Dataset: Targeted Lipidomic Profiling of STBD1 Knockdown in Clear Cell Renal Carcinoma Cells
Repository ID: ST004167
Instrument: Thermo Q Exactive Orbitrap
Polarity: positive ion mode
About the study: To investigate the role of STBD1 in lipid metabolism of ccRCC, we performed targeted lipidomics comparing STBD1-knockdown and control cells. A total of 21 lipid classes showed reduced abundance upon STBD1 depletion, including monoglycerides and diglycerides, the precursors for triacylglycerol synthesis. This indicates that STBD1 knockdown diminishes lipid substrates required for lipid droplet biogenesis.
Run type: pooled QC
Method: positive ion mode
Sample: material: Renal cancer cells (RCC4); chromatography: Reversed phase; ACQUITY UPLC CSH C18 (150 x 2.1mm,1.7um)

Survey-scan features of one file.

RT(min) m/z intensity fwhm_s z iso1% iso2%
7.30 556.4422 4.4e4 94 - - -
7.32 677.5592 5.2e5 10 1 43 11
7.32 699.5410 1.2e5 8 1 50 -
7.32 762.5074 8.0e4 8 1 39 -
7.35 858.4826 5.2e5 8 1 60 26
7.35 928.5589 1.8e5 8 1 81 35
7.35 942.5766 1.6e5 8 1 88 29
7.35 707.3824 1.4e5 7 1 45 -
7.35 899.5092 1.1e5 8 1 68 -
7.35 573.3096 1.1e5 8 1 38 -
7.35 886.5103 8.5e4 8 - - -
7.35 885.4940 8.4e4 7 - - -
7.35 863.4383 7.9e4 8 1 61 -
7.35 914.5448 7.2e4 7 1 59 34
7.38 601.5193 1.7e5 10 1 43 -
7.38 613.6245 1.4e5 7 1 47 -
7.38 883.5311 6.8e4 8 1 45 -
7.38 905.5139 4.9e4 8 - - -
7.38 861.5489 4.8e4 8 1 55 -
7.40 626.2157 1.9e5 7 1 51 38
7.40 538.5197 1.2e5 10 1 35 -
7.46 946.1618 3.6e4 11 2 57 -
7.49 720.5385 5.1e5 7 1 44 12
7.49 711.5411 2.2e5 8 1 40 11
7.49 698.5568 1.8e5 8 - - -
7.49 703.5746 1.2e5 19 1 35 -
7.49 856.5853 9.9e4 22 1 58 18
7.49 680.5458 9.8e4 7 - - -
7.49 836.5439 4.5e4 8 1 52 32
7.51 625.5193 3.7e5 6 1 48 11
7.51 852.5588 3.3e5 8 1 42 13
7.51 830.5774 3.0e5 8 1 49 -
7.51 496.5088 2.8e5 8 1 35 -
7.51 874.5410 1.7e5 8 1 53 -
7.51 907.5311 1.4e5 6 1 42 -
7.51 885.5490 1.2e5 6 1 46 -
7.51 902.5756 1.1e5 8 1 45 -
7.51 385.2734 8.1e4 18 1 34 -
7.51 929.5139 6.9e4 8 - - -
7.51 760.5127 5.8e4 18 - - -
